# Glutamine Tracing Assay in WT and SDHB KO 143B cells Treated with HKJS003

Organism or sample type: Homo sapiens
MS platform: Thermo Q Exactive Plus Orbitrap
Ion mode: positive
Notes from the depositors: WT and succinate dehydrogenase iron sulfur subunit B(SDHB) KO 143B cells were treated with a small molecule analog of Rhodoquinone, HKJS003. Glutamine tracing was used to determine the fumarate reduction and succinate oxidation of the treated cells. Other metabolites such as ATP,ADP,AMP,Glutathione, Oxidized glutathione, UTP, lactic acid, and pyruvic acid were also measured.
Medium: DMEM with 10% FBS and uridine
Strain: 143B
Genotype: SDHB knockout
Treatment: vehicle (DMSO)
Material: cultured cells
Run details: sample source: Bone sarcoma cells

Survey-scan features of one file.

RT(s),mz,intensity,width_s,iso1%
715,132.077,4.0e4,13,-
715,259.190,3.9e4,35,-
715,236.165,3.7e4,65,-
715,212.106,3.3e4,12,-
715,97.040,3.3e4,121,-
715,84.056,3.3e4,23,-
715,257.153,3.1e4,12,-
715,548.972,2.5e4,9,-
716,523.998,1.2e5,20,50
716,130.164,4.7e4,23,-
716,223.955,4.4e4,60,-
716,143.118,3.1e4,81,-
716,240.143,3.0e4,28,-
716,333.300,2.8e4,28,-
716,389.345,2.5e4,9,-
718,237.955,5.8e4,87,-
718,91.054,5.1e4,10,-
718,84.064,3.0e4,28,-
718,117.068,2.9e4,19,-
718,211.133,2.9e4,15,-
718,161.096,2.8e4,13,-
718,165.071,2.4e4,16,-
719,122.007,5.1e4,64,-
719,72.045,3.8e4,65,-
719,237.185,3.8e4,73,-
719,172.146,3.4e4,29,-
719,106.087,3.1e4,25,-
719,160.097,3.1e4,16,-
719,107.071,3.1e4,68,-
719,74.118,2.9e4,61,-
719,272.222,2.4e4,6,-
719,183.169,2.3e4,16,-
719,354.036,2.1e4,16,-
721,137.071,3.5e5,6,-
721,243.158,9.4e4,20,-
721,185.184,3.4e4,112,-
721,205.086,3.3e4,57,-
721,133.086,3.3e4,96,-
722,300.892,6.9e4,28,-
722,180.904,5.3e4,57,-
722,114.055,3.9e4,36,-
722,232.170,3.7e4,55,-
722,220.206,3.6e4,35,-
722,241.216,3.3e4,48,-
722,94.046,2.9e4,35,-
722,76.104,2.2e4,13,-
723,147.078,3.1e4,35,-
723,560.471,2.9e4,29,-
723,284.889,2.8e4,13,-
725,128.954,2.9e5,51,-
725,144.928,7.1e4,48,-
725,91.055,5.5e4,13,-
725,154.098,4.4e4,84,-
725,436.342,4.0e4,96,-
725,420.332,2.9e4,9,-
725,429.279,2.7e4,29,-
725,243.659,2.6e4,12,-
726,228.171,3.4e4,29,-
726,160.984,2.9e4,16,-
726,200.201,2.9e4,17,-
726,193.123,2.4e4,13,-
726,138.067,2.4e4,13,-
728,164.930,2.2e5,61,-
728,262.907,9.9e4,33,-
728,221.017,3.9e4,28,-
728,218.984,3.8e4,25,-
728,161.079,3.3e4,14,-
728,120.973,3.3e4,29,-
729,251.185,2.9e4,41,-
729,197.017,2.6e4,20,-
731,487.214,7.4e4,13,-
731,336.087,5.9e4,142,-
731,242.907,4.7e4,33,-
731,186.912,4.0e4,51,-
731,236.899,3.1e4,19,-
731,181.015,2.9e4,23,-
732,177.102,5.6e4,52,-
732,130.154,4.8e4,36,-
732,325.161,4.6e4,20,-
732,88.073,4.1e4,35,-
732,234.185,3.7e4,48,-
732,127.076,3.0e4,13,-
732,280.984,2.9e4,29,-
732,175.090,2.8e4,15,-
732,131.156,2.6e4,22,-
734,160.076,2.3e5,51,-
734,118.091,4.6e4,9,-
735,225.185,3.4e4,23,-
735,222.149,2.5e4,12,-
735,235.080,2.4e4,7,-
736,197.154,3.5e4,16,-
736,192.175,3.2e4,13,-
738,355.155,1.1e5,40,-
738,231.069,9.8e4,19,-
738,322.992,3.9e4,35,-
738,269.248,3.9e4,135,-
738,216.160,3.3e4,23,-
739,289.054,9.6e4,16,-
739,91.055,8.2e4,20,-
739,141.091,4.6e4,56,-
739,245.057,4.3e4,25,-
739,200.128,3.9e4,26,-
739,387.031,3.8e4,17,-
741,191.077,4.6e5,19,9
741,225.173,3.7e5,39,9
741,147.106,1.1e5,6,-
741,203.223,1.1e5,19,-
741,311.036,9.1e4,19,-
741,250.051,9.1e4,27,-
741,359.164,5.7e4,14,-
741,205.086,4.5e4,9,-
741,132.056,4.0e4,70,-
741,207.051,3.7e4,10,-
741,87.045,3.6e4,25,-
741,165.102,3.3e4,29,-
741,220.170,3.1e4,9,-
741,142.142,3.0e4,25,-
741,198.113,2.7e4,13,-
742,358.201,4.9e5,16,-
742,209.075,7.7e4,22,-
742,251.135,6.3e4,19,-
742,244.059,5.8e4,20,-
742,399.145,5.0e4,23,-
742,337.170,4.9e4,10,-
742,413.165,4.4e4,12,-
742,97.040,3.3e4,7,-
742,149.060,3.2e4,75,-
742,313.322,3.2e4,16,-
744,138.068,2.8e5,9,-
744,275.208,1.7e5,19,-
744,210.109,8.2e4,20,-
744,293.218,6.5e4,12,-
744,185.117,5.0e4,170,-
744,349.138,4.4e4,10,-
744,85.065,4.2e4,14,-
744,120.091,4.0e4,58,-
744,435.147,3.8e4,7,-
744,180.102,3.3e4,19,-
744,111.081,3.0e4,9,-
744,150.027,2.9e4,25,-
745,173.129,4.7e4,22,-
745,131.083,4.0e4,23,-
745,155.107,3.9e4,88,-
747,218.186,3.1e5,50,-
747,85.085,2.5e5,17,-
747,148.110,1.5e5,17,-
747,359.204,6.1e4,19,-
747,267.059,5.5e4,27,-
747,315.188,4.9e4,13,-
747,137.107,4.5e4,33,-
747,182.118,4.3e4,40,-
747,200.165,3.6e4,125,-
747,363.047,3.5e4,10,-
747,97.065,3.4e4,72,-
747,160.133,3.3e4,46,-
748,251.160,1.4e5,19,-
748,326.091,7.0e4,13,-
748,468.183,6.2e4,10,-
748,348.073,5.6e4,12,-
748,244.191,4.6e4,27,-
748,167.082,4.3e4,38,-
748,147.104,4.3e4,12,-
748,168.102,4.2e4,100,-
748,526.432,3.7e4,20,-
748,74.077,3.0e4,32,-
748,170.154,2.7e4,26,-
749,332.104,8.7e4,12,-
749,276.071,8.0e4,7,-
749,216.632,5.7e4,20,-
749,372.152,4.7e4,9,-
749,464.019,4.5e4,12,-
749,351.083,3.8e4,9,-
749,432.257,3.7e4,13,-
749,149.120,3.5e4,14,-
749,268.104,3.2e4,71,-
749,382.014,3.2e4,9,-
749,610.185,3.2e4,124,-
751,367.135,3.5e5,12,14
751,327.094,2.1e5,12,-
751,366.041,1.9e5,13,-
751,255.098,1.8e5,35,-
751,137.058,1.8e5,26,-
751,331.107,1.4e5,12,-
751,349.076,1.2e5,13,-
751,328.090,1.2e5,10,-
751,353.089,9.7e4,13,-
751,350.072,8.7e4,13,-
751,137.092,7.0e4,24,-
751,118.082,5.4e4,45,-
751,137.048,5.4e4,26,-
751,286.056,5.2e4,9,-
751,89.073,5.1e4,22,-
751,119.061,4.7e4,22,-
751,241.216,4.0e4,33,-
751,325.087,3.6e4,13,-
751,213.094,3.5e4,49,-
751,570.458,3.5e4,16,-
751,178.159,3.2e4,29,-
751,107.086,2.8e4,52,-
752,304.067,1.7e5,12,-
